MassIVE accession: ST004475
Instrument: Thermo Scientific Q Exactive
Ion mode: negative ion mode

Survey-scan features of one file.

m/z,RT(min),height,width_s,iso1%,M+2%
452.278,1.93,1.4e5,2,-,-
816.575,1.93,1.3e5,3,41,-
253.145,1.93,1.3e5,2,-,-
433.236,1.93,1.3e5,2,-,-
347.171,1.93,1.2e5,2,-,-
184.098,1.93,1.2e5,4,-,-
229.108,1.93,1.2e5,2,-,-
442.144,1.93,1.1e5,2,-,-
315.145,1.93,1.1e5,2,-,-
243.124,1.93,1.1e5,3,-,-
333.156,1.93,1.0e5,3,-,-
271.119,1.93,9.7e4,2,-,-
333.192,1.93,9.4e4,2,-,-
129.092,1.93,9.4e4,27,-,-
277.129,1.93,9.1e4,3,-,-
409.236,1.93,9.0e4,2,-,-
792.531,1.93,8.8e4,3,-,-
391.198,1.93,8.6e4,2,-,-
289.129,1.93,8.3e4,2,-,-
335.171,1.93,8.3e4,3,-,-
173.118,1.93,8.3e4,2,-,-
375.203,1.93,8.3e4,4,-,-
287.150,1.93,8.1e4,2,-,-
580.362,1.93,8.0e4,2,-,-
275.114,1.93,7.9e4,2,-,-
257.140,1.93,7.9e4,4,-,-
227.129,1.93,7.8e4,3,-,-
402.359,1.93,7.7e4,3,-,-
173.004,1.93,7.5e4,3,-,-
868.607,1.93,7.5e4,3,-,-
619.289,1.93,7.4e4,2,-,-
217.108,1.93,7.1e4,3,-,-
201.077,1.93,7.1e4,5,-,-
301.166,1.93,7.0e4,3,-,-
315.254,1.93,6.4e4,2,-,-
864.575,1.93,6.1e4,4,-,-
227.165,1.93,6.1e4,3,-,-
231.087,1.93,5.9e4,2,-,-
126.936,1.93,5.9e4,2,-,-
191.020,1.93,5.8e4,3,-,-
457.236,1.93,5.8e4,2,-,-
275.150,1.93,5.8e4,3,-,-
382.302,1.93,5.6e4,2,-,-
556.317,1.93,5.4e4,2,-,-
885.549,1.93,5.4e4,3,-,-
345.192,1.93,5.3e4,2,-,-
303.145,1.93,5.3e4,3,-,-
435.252,1.93,5.2e4,2,-,-
239.129,1.93,4.9e4,4,-,-
172.040,1.93,4.9e4,4,-,-
164.035,1.93,4.8e4,4,-,-
285.135,1.93,4.7e4,2,-,-
291.145,1.93,4.7e4,15,-,-
213.113,1.93,4.6e4,6,-,-
524.299,1.93,4.5e4,2,-,-
155.108,1.93,4.5e4,17,-,-
147.066,1.93,4.1e4,5,-,-
213.186,1.93,3.7e4,12,-,-
319.140,1.93,3.6e4,6,-,-
231.124,1.93,3.5e4,14,-,-
159.030,1.94,2.4e5,3,-,-
264.009,1.94,1.3e5,2,-,-
305.161,1.94,1.3e5,5,-,-
124.991,1.94,1.0e5,11,-,-
187.061,1.94,8.4e4,4,-,-
172.098,1.94,7.7e4,20,-,-
810.530,1.94,4.7e4,3,-,-
169.834,1.95,3.6e5,7,-,-
164.838,1.95,1.2e5,15,-,-
166.836,1.95,1.1e5,13,-,-
192.067,1.95,7.5e4,10,-,-
78.919,1.96,3.2e5,7,-,-
166.835,1.96,1.5e5,15,-,-
122.037,1.96,7.2e4,4,-,-
168.832,1.96,5.6e4,13,-,-
166.027,1.96,3.3e4,2,-,-
201.802,1.97,2.9e5,17,-,-
127.051,1.98,3.1e4,21,-,-
180.860,1.99,8.0e4,16,-,-
136.893,1.99,3.8e4,16,-,-
193.816,2.00,1.3e5,17,-,-
173.968,2.00,7.9e4,41,-,-
148.028,2.00,5.5e4,13,-,-
177.860,2.00,4.4e4,16,-,-
96.961,2.00,3.9e4,5,-,-
182.861,2.00,3.0e4,16,-,-
182.857,2.00,3.0e4,12,-,-
223.020,2.01,8.1e4,13,-,-
234.976,2.01,6.2e4,16,-,-
219.027,2.01,3.1e4,22,-,-
140.964,2.02,7.8e4,4,-,-
161.842,2.02,4.7e4,21,-,-
146.966,2.02,3.5e4,11,-,-
154.869,2.02,3.3e4,17,-,-
179.860,2.02,3.3e4,13,-,-
141.070,2.03,1.6e5,8,-,-
131.014,2.03,7.4e4,17,-,-
178.859,2.03,4.8e4,18,-,-
156.866,2.03,3.4e4,17,-,-
218.993,2.03,3.1e4,13,-,-
151.061,2.04,4.0e4,38,-,-
125.900,2.05,3.6e5,15,-,-
153.869,2.05,2.5e5,16,-,-
174.861,2.05,4.4e4,18,-,-
114.936,2.05,4.1e4,11,-,-
155.866,2.06,1.7e5,17,-,-
140.963,2.06,1.7e5,12,-,-
209.949,2.06,1.6e5,7,14,-
143.021,2.06,1.3e5,17,-,-
119.017,2.06,9.7e4,25,-,-
159.905,2.06,9.4e4,9,-,-
231.077,2.06,6.4e4,10,-,-
216.981,2.06,5.0e4,20,-,-
150.887,2.06,4.1e4,14,-,-
227.023,2.06,3.1e4,11,-,-
174.964,2.07,3.2e5,54,8,38
125.899,2.07,2.4e5,16,-,-
127.897,2.07,1.3e5,16,-,-
252.942,2.07,9.5e4,25,-,-
132.946,2.07,5.1e4,27,-,-
202.026,2.07,4.6e4,20,-,-
152.884,2.07,4.4e4,16,-,-
138.860,2.07,4.0e4,21,-,-
218.006,2.07,4.0e4,19,-,-
254.939,2.07,3.7e4,19,-,-
127.997,2.07,3.1e4,13,-,-
94.981,2.08,7.4e4,23,-,-
158.909,2.08,4.6e4,10,-,-
179.038,2.09,1.2e5,24,-,-
130.017,2.09,5.8e4,15,-,-
200.961,2.09,5.1e4,23,-,-
71.014,2.12,1.3e5,21,-,-
199.964,2.12,3.1e4,21,-,-
141.071,2.13,1.3e5,10,-,-
140.964,2.13,1.0e5,4,-,-
178.051,2.16,2.4e5,13,9,-
167.837,2.18,8.3e4,8,-,-
163.988,2.20,4.5e4,39,-,-
164.984,2.23,9.1e4,39,-,-
152.937,2.26,4.2e4,40,-,-
146.028,2.28,5.5e4,18,-,-
166.018,2.29,5.1e4,24,-,-
148.864,2.30,3.2e4,39,-,-
141.071,2.34,3.5e4,8,-,-
278.938,2.36,3.5e4,39,-,-
144.870,2.38,1.0e5,39,-,-
200.932,2.39,6.0e4,19,-,-
490.490,2.43,3.6e4,12,-,-
146.867,2.44,1.0e5,39,-,-
202.929,2.44,3.1e4,17,-,-
92.899,2.44,3.1e4,21,-,-
123.949,2.45,2.7e5,13,-,-
106.923,2.45,1.5e5,12,-,-
127.944,2.45,9.9e4,12,-,-
182.002,2.45,6.1e4,17,-,-
178.950,2.45,5.0e4,12,-,-
176.953,2.45,3.9e4,11,-,-
70.927,2.45,3.1e4,12,-,-
116.004,2.46,1.2e5,18,-,-
91.967,2.46,1.1e5,12,-,-
183.999,2.46,6.0e4,17,-,-
498.325,2.46,4.5e4,8,-,-
500.322,2.46,3.5e4,7,-,-
497.659,2.46,3.5e4,8,-,-
328.484,2.47,2.4e5,10,-,-
462.990,2.47,1.7e5,9,29,62
409.986,2.47,6.1e4,9,39,69
358.980,2.47,4.9e4,10,-,-
94.991,2.47,4.6e4,28,-,-
498.991,2.47,4.4e4,8,-,-
407.989,2.47,4.1e4,10,-,-
383.485,2.47,3.9e4,8,-,-
382.486,2.47,3.7e4,9,-,-
838.006,2.47,3.2e4,8,-,-
125.946,2.48,2.8e5,12,-,-
329.483,2.48,2.7e5,10,-,-
330.481,2.48,2.3e5,10,-,-
248.979,2.48,1.8e5,10,-,-
301.983,2.48,1.6e5,12,-,-
355.985,2.48,1.4e5,9,-,-
354.986,2.48,1.3e5,9,-,-
327.486,2.48,1.1e5,10,-,-
460.992,2.48,1.0e5,10,-,-
357.982,2.48,8.1e4,9,-,-
299.986,2.48,7.7e4,8,-,-
146.967,2.48,7.0e4,12,-,-
332.479,2.48,5.6e4,10,-,-
305.977,2.48,5.4e4,10,-,-
353.987,2.48,5.1e4,9,-,-
222.010,2.48,5.0e4,17,-,-
499.656,2.48,4.9e4,8,-,-
466.983,2.48,3.9e4,13,-,-
252.974,2.48,3.7e4,10,-,-
326.487,2.48,3.4e4,6,-,-
694.666,2.48,3.3e4,8,-,-
226.005,2.48,3.2e4,15,-,-
436.488,2.48,3.1e4,8,-,-
74.940,2.49,3.2e5,15,-,-
199.970,2.49,1.6e5,12,-,-
108.920,2.49,1.5e5,11,-,-
